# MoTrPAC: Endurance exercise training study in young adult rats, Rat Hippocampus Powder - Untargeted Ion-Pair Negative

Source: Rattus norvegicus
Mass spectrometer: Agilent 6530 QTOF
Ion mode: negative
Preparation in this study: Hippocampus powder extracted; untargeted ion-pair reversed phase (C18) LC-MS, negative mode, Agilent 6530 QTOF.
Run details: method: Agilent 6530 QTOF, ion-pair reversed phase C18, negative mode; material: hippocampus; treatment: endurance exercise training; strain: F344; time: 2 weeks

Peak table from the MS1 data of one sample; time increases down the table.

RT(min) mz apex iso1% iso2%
10.37 768.090 1.1e3 - -
10.39 730.113 3.0e3 20 -
10.39 963.194 2.7e3 49 -
10.39 991.133 2.4e3 41 -
10.39 665.064 2.3e3 26 -
10.39 1015.165 2.0e3 49 -
10.39 401.058 1.8e3 - -
10.39 1094.160 1.7e3 53 -
10.39 1097.168 1.4e3 - -
10.39 1013.118 1.1e3 - -
10.39 806.373 8.9e2 - -
10.40 289.068 3.6e3 - -
10.40 403.009 3.6e3 38 -
10.40 650.147 3.4e3 - -
10.40 667.105 3.4e3 22 -
10.40 933.246 3.1e3 39 -
10.40 749.115 3.0e3 28 -
10.40 1056.185 2.9e3 48 -
10.40 1158.134 2.9e3 51 24
10.40 949.213 2.8e3 - -
10.40 146.046 2.8e3 - -
10.40 128.036 2.7e3 - -
10.40 1075.186 2.2e3 45 -
10.40 1188.440 2.0e3 51 -
10.40 643.079 1.7e3 - -
10.40 689.090 1.6e3 - -
10.40 226.036 1.4e3 - -
10.40 976.218 1.3e3 - -
10.40 68.494 1.3e3 - -
10.40 1196.107 1.2e3 48 -
10.40 550.111 1.1e3 - -
10.40 998.199 1.1e3 - -
10.40 1037.149 1.0e3 - -
10.40 711.105 9.8e2 - -
10.40 1124.410 9.3e2 73 -
10.40 1146.394 9.3e2 - -
10.42 388.061 3.7e3 - -
10.42 347.048 3.3e3 23 -
10.42 68.078 3.1e3 - -
10.42 848.055 3.0e3 27 16
10.42 68.328 2.9e3 - -
10.42 96.010 2.8e3 - -
10.42 727.130 2.7e3 40 -
10.42 1174.129 2.0e3 49 -
10.42 1180.115 1.8e3 - -
10.42 68.411 1.7e3 - -
10.42 823.153 1.6e3 - -
10.42 69.994 1.6e3 - -
10.42 95.444 1.4e3 - -
10.42 1166.461 1.3e3 72 -
10.42 95.156 1.3e3 - -
10.42 840.390 1.2e3 - -
10.42 306.086 1.1e3 - -
10.42 955.974 1.0e3 - -
10.42 97.353 9.9e2 - -
10.42 182.046 9.6e2 - -
10.42 95.541 9.3e2 - -
10.42 423.037 8.7e2 - -
10.42 969.152 8.6e2 - -
10.44 68.245 3.9e3 - -
10.44 68.162 3.8e3 - -
10.44 790.167 2.2e3 41 -
10.44 95.349 1.6e3 - -
10.44 95.253 1.4e3 - -
10.44 67.995 1.3e3 - -
10.44 70.077 1.3e3 - -
10.45 70.162 1.3e3 - -
10.45 69.909 9.5e2 - -
10.45 71.846 8.9e2 - -
10.49 1136.192 3.9e3 54 -
10.49 1035.158 2.2e3 - -
10.49 743.027 2.0e3 - -
10.49 1150.177 1.2e3 58 -
10.49 1180.151 9.4e2 - -
10.50 61.989 3.4e3 - -
10.50 693.189 3.1e3 - -
10.50 854.084 2.5e3 - -
10.50 587.097 2.0e3 - -
10.50 237.007 1.2e3 - -
10.52 833.102 1.7e3 - -
10.52 1194.147 1.6e3 86 -
10.52 731.071 1.6e3 - -
10.52 1172.160 1.6e3 46 -
10.54 569.027 2.6e3 - -
10.54 830.189 2.3e3 49 -
10.54 695.282 2.2e3 62 -
10.54 1013.064 1.7e3 - -
10.54 911.076 9.9e2 - -
10.55 991.081 3.8e3 43 -
10.55 795.261 2.6e3 49 -
10.55 874.151 1.9e3 65 -
10.55 937.151 1.9e3 58 -
10.55 798.240 1.5e3 74 -
10.55 1081.382 1.4e3 - -
10.55 506.027 1.3e3 - -
10.55 1007.042 1.2e3 - -
10.55 515.091 1.0e3 - -
10.57 430.113 3.7e3 39 -
10.57 445.060 3.2e3 47 -
10.57 509.140 3.0e3 - -
